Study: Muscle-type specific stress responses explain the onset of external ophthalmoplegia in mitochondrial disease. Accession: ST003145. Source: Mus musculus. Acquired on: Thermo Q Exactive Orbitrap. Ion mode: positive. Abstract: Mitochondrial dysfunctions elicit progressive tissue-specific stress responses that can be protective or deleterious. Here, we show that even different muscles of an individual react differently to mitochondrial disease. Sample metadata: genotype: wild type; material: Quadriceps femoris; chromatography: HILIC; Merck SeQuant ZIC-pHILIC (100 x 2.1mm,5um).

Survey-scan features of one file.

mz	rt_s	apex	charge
334.919	573	4.3e5	-
170.086	573	2.6e5	-
102.055	574	2.3e6	-
452.217	574	1.8e6	1
234.963	574	1.8e6	-
205.118	574	1.1e6	-
214.091	574	9.7e5	-
272.919	576	8.0e5	-
440.786	576	6.5e5	-
340.830	576	6.4e5	-
238.876	576	5.2e5	-
280.828	576	3.2e5	-
187.108	576	3.1e5	-
130.159	576	3.0e5	-
595.802	576	2.6e5	-
338.832	577	2.3e6	-
82.053	577	2.3e6	-
59.061	577	1.8e6	-
333.889	577	1.2e6	-
194.085	577	1.2e6	-
61.040	577	1.2e6	-
349.118	577	9.2e5	-
395.890	577	6.4e5	-
433.846	577	6.2e5	-
100.076	577	6.2e5	-
88.076	577	5.6e5	-
94.933	577	5.1e5	-
98.926	577	4.7e5	-
81.988	577	4.1e5	-
86.060	577	3.9e5	-
84.044	577	3.8e5	-
69.045	577	3.4e5	-
356.156	577	3.3e5	-
60.045	577	3.0e5	-
78.956	577	2.9e5	-
116.107	577	2.8e5	-
533.802	577	2.6e5	-
119.090	577	2.6e5	-
326.254	577	2.4e5	-
516.698	577	2.0e5	-
589.799	577	1.9e5	-
137.046	577	1.8e5	-
233.933	578	2.4e6	-
195.977	578	2.0e6	-
180.872	578	1.6e6	-
401.214	578	1.5e6	1
191.103	578	5.8e5	-
640.699	578	5.0e5	-
295.934	578	4.8e5	-
318.784	578	4.7e5	-
219.027	578	4.5e5	-
335.887	578	3.6e5	-
578.698	578	2.7e5	-
740.654	578	1.7e5	-
476.744	579	2.1e6	-
370.754	579	1.4e6	-
438.788	579	1.3e6	-
638.701	579	9.2e5	-
332.147	579	8.2e5	-
576.701	579	6.8e5	-
221.042	579	6.2e5	-
372.752	579	6.0e5	-
540.743	579	4.6e5	-
364.117	579	2.4e5	-
452.699	579	2.4e5	-
189.087	579	2.2e5	-
380.784	579	2.1e5	-
454.697	579	2.0e5	-
414.744	580	1.6e6	-
176.869	580	8.9e5	-
538.745	580	8.7e5	-
478.742	580	8.4e5	-
176.884	580	6.5e5	-
514.700	580	3.2e5	-
495.846	580	2.8e5	-
589.297	580	2.4e5	-
678.654	580	2.3e5	-
146.081	580	2.2e5	-
435.844	580	2.2e5	-
298.814	580	1.9e5	-
211.119	580	1.2e5	-
416.742	581	6.9e5	-
252.048	581	5.8e5	-
232.041	581	4.2e5	-
448.229	581	1.1e5	-
171.113	583	2.2e6	-
222.112	583	5.7e5	-
243.981	583	2.6e5	-
129.066	583	2.6e5	-
117.102	583	1.5e5	-
224.128	584	2.1e6	-
160.901	584	6.2e5	-
158.154	584	2.0e5	-
213.094	584	1.1e5	-
250.808	584	9.3e4	-
144.982	585	2.7e5	-
292.212	585	2.0e5	-
268.140	585	1.4e5	-
60.081	585	1.4e5	-
184.181	585	1.3e5	-
147.113	585	1.2e5	-
401.846	586	1.3e6	-
341.844	586	1.1e6	-
439.802	586	9.7e5	-
203.223	586	8.0e5	-
395.812	586	7.0e5	-
230.922	586	6.0e5	-
177.069	586	4.0e5	-
251.185	586	4.0e5	-
539.759	586	3.8e5	-
397.810	586	3.8e5	-
441.800	586	3.5e5	-
358.948	586	3.3e5	-
601.759	586	2.7e5	-
205.928	586	2.0e5	-
240.874	586	1.5e5	-
327.008	586	1.2e5	-
131.118	586	1.1e5	-
156.077	586	1.0e5	-
259.898	587	2.1e6	-
283.880	587	1.8e6	-
464.861	587	1.5e6	-
420.871	587	1.2e6	-
108.011	587	9.7e5	-
247.140	587	7.9e5	-
301.890	587	7.5e5	-
553.169	587	6.9e5	-
502.817	587	6.5e5	-
104.107	587	6.1e5	-
564.817	587	4.5e5	-
334.022	587	4.0e5	-
236.992	587	3.4e5	-
442.056	587	2.7e5	-
172.116	587	2.6e5	-
148.043	587	2.5e5	-
245.924	588	2.5e6	-
459.036	588	1.9e6	-
527.875	588	1.8e6	-
408.894	588	1.4e6	-
328.946	588	1.1e6	-
491.916	588	8.7e5	-
529.873	588	6.5e5	-
466.858	588	4.7e5	-
247.922	588	4.5e5	-
422.867	588	4.5e5	-
332.983	588	4.0e5	-
410.891	588	3.3e5	-
185.960	588	2.5e5	-
345.078	588	1.7e5	-
184.073	590	2.4e6	-
421.081	590	1.1e6	-
284.107	590	1.1e6	-
614.933	590	1.1e6	-
64.526	590	6.6e5	-
495.953	590	6.5e5	-
616.931	590	6.1e5	-
546.095	590	5.8e5	-
533.909	590	5.6e5	-
251.054	590	5.0e5	-
370.938	590	3.0e5	-
362.084	590	3.0e5	-
98.984	590	2.7e5	-
174.087	590	2.5e5	-
259.108	591	1.3e6	-
104.107	591	1.1e6	-
125.000	591	9.2e5	-
620.967	591	6.4e5	-
86.096	591	5.1e5	-
136.022	591	3.6e5	-
446.159	591	3.4e5	-
283.110	591	3.4e5	-
60.081	591	3.0e5	-
59.073	591	2.1e5	-
59.072	591	2.1e5	-
218.109	592	8.9e5	-
58.065	592	7.0e5	-
148.004	592	4.3e5	-
558.000	592	3.9e5	-
71.073	592	2.7e5	-
257.670	592	2.5e5	-
789.050	593	1.3e6	-
701.991	593	1.1e6	1
645.058	593	7.8e5	-
255.145	593	7.5e5	-
583.011	593	5.8e5	-
59.890	593	4.5e5	-
164.978	593	3.8e5	-
290.989	593	3.2e5	-
167.972	593	2.6e5	-
707.565	594	6.9e5	-
708.562	594	6.0e5	-
726.542	594	5.9e5	-
778.585	594	5.0e5	-
745.981	594	4.9e5	-
601.528	594	4.8e5	-
768.121	595	1.1e6	-
395.074	595	6.6e5	-
389.179	595	6.6e5	-
646.057	595	5.9e5	-
127.019	597	2.2e6	-
252.035	597	8.1e5	-
348.070	598	2.1e6	-
751.095	598	2.0e6	-
643.107	598	1.8e6	-
55.673	598	7.3e5	-
169.044	598	7.0e5	-
145.044	599	1.8e6	-
295.026	599	8.3e5	-
57.045	600	1.5e6	-
131.955	601	2.2e6	-
757.148	601	1.7e6	-
465.099	601	1.4e6	-
382.106	602	1.7e6	-
769.258	604	2.5e6	-
551.132	606	2.5e6	-
57.045	606	2.3e6	-
781.367	607	1.4e6	-
115.070	607	1.1e6	-
394.216	608	2.5e6	-
557.186	608	2.4e6	-
656.354	608	1.4e6	-
135.084	609	1.7e6	-
688.254	609	1.1e6	-
301.102	610	2.4e6	-
132.054	610	2.0e6	-
91.058	610	1.9e6	-
132.098	610	1.7e6	-
115.050	610	1.3e6	-
87.055	610	1.0e6	-
278.146	612	2.6e6	-
295.047	612	2.2e6	-
333.003	612	1.0e6	-
339.058	612	1.0e6	-
230.096	613	2.2e6	-
354.057	613	6.4e5	-
477.116	614	1.8e6	-
101.071	615	1.5e6	-
454.160	615	1.4e6	-
348.070	615	1.2e6	-
311.090	615	4.9e5	-
229.022	616	1.5e6	-
343.165	616	9.6e5	-
433.106	616	9.3e5	-
132.111	616	8.4e5	-
96.928	616	4.7e5	-
384.003	617	2.3e6	-
148.073	617	1.5e6	-
171.077	617	1.1e6	-
233.059	617	1.0e6	-
260.944	617	5.7e5	-
291.065	617	5.5e5	-
421.958	617	5.3e5	-
179.048	619	1.3e6	-
176.875	620	2.3e6	-
171.017	620	6.4e5	-
56.050	620	4.0e5	-
326.108	621	9.1e5	-
61.040	621	9.0e5	-
222.112	621	5.4e5	-
178.873	621	4.8e5	-
79.990	621	3.9e5	-
250.051	622	2.1e6	-
377.099	622	1.4e6	-
169.061	622	9.8e5	-
190.119	622	7.6e5	-
110.071	623	1.4e6	-
194.118	623	4.9e5	-
120.066	623	4.7e5	-
303.026	624	2.5e6	-
123.055	624	1.2e6	-
305.024	624	5.1e5	-
222.029	624	5.1e5	-
69.045	624	2.9e5	-
88.076	626	1.9e6	-
534.198	626	8.8e5	-
211.085	626	5.2e5	-
72.044	626	4.3e5	-
223.972	626	3.0e5	-
102.066	626	2.2e5	-
102.055	627	1.7e6	-
309.060	627	1.4e6	-
358.183	627	8.9e5	-
72.081	627	5.0e5	-
288.075	627	5.0e5	-
227.092	628	2.1e6	-
227.203	628	2.0e6	-
410.180	628	1.4e6	-
227.139	628	1.2e6	-
192.077	628	7.0e5	-
210.107	628	6.9e5	-
157.074	628	6.0e5	-
529.132	628	4.5e5	-
180.077	629	2.1e6	-
114.562	629	9.8e5	-
227.477	629	6.4e5	-
227.387	629	4.8e5	-
266.067	629	4.8e5	-
58.065	629	3.9e5	-
82.052	630	2.1e6	-
679.326	630	1.6e6	1
122.071	630	1.6e6	-
56.778	630	1.4e6	-
226.748	630	6.1e5	-
272.100	630	5.5e5	-
94.052	630	4.3e5	-
226.840	630	4.2e5	-
139.050	630	3.4e5	-
497.210	631	2.3e6	-
95.060	631	1.2e6	-
152.082	631	1.1e6	-
146.071	631	5.9e5	-
138.066	631	4.7e5	-
81.045	633	8.6e5	-
442.170	633	7.3e5	-
97.040	633	5.6e5	-
251.185	633	4.6e5	-
182.093	633	3.7e5	-
166.098	633	3.7e5	-
91.687	633	3.3e5	-
227.206	634	2.3e6	-
72.044	634	9.7e5	-
227.026	635	1.3e6	-
86.060	635	7.9e5	-
273.109	635	7.0e5	-
249.096	636	1.0e6	-
87.044	636	7.5e5	-
136.022	636	4.7e5	-
148.080	636	2.9e5	-
165.085	636	2.4e5	-
438.202	637	2.4e6	-
76.039	637	1.7e6	-
242.077	637	1.7e6	-
362.086	637	5.3e5	-
56.050	637	2.8e5	-
112.087	637	2.1e5	-
90.091	637	2.0e5	-
162.076	638	1.2e6	-
176.055	638	1.0e6	-
100.076	638	4.7e5	-
146.118	638	2.8e5	-
384.115	638	2.0e5	-
144.066	638	1.9e5	-
55.018	638	1.4e5	-
60.045	640	1.7e6	-
249.108	640	2.8e5	-
272.172	640	2.6e5	-
144.982	640	2.2e5	-
203.223	641	1.1e6	-
439.205	641	4.8e5	-
327.166	641	1.4e5	-
440.197	641	1.3e5	-
149.023	641	9.3e4	-
448.166	642	3.8e5	-
562.094	642	2.6e5	-
58.065	642	2.6e5	-
147.113	642	1.5e5	-
79.990	642	1.5e5	-
150.076	642	1.2e5	-
309.130	642	1.2e5	-
59.061	643	1.6e6	-
76.041	643	9.2e5	-
285.120	643	8.5e5	-
211.119	643	6.4e5	-
276.167	643	5.9e5	-
76.042	643	4.3e5	-
180.062	643	2.8e5	-
161.129	643	2.6e5	-
239.081	643	2.0e5	-
228.232	643	1.4e5	-
111.092	643	9.2e4	-
194.085	644	2.1e6	1
250.051	644	1.4e6	1
88.039	644	1.2e6	-
77.043	644	1.1e6	-
218.150	644	7.6e5	-
273.119	644	5.1e5	-
346.047	644	4.9e5	-
527.071	644	3.9e5	-
402.210	644	2.5e5	-
248.161	644	2.5e5	-
78.044	644	1.9e5	-
199.180	644	9.9e4	-
246.156	645	1.0e6	-
70.065	645	7.3e5	-
117.066	645	6.9e5	-
116.071	645	5.6e5	-
116.034	645	5.0e5	-
328.125	645	5.0e5	-
164.092	645	4.3e5	-
256.069	645	2.9e5	-
77.036	645	1.9e5	-
76.057	645	1.8e5	-
113.107	645	1.7e5	-
257.125	645	1.4e5	-
203.114	645	1.0e5	-
418.156	646	1.5e6	1
378.071	646	7.0e5	-
476.161	646	7.0e5	-
247.048	646	4.5e5	-
249.063	646	4.4e5	-
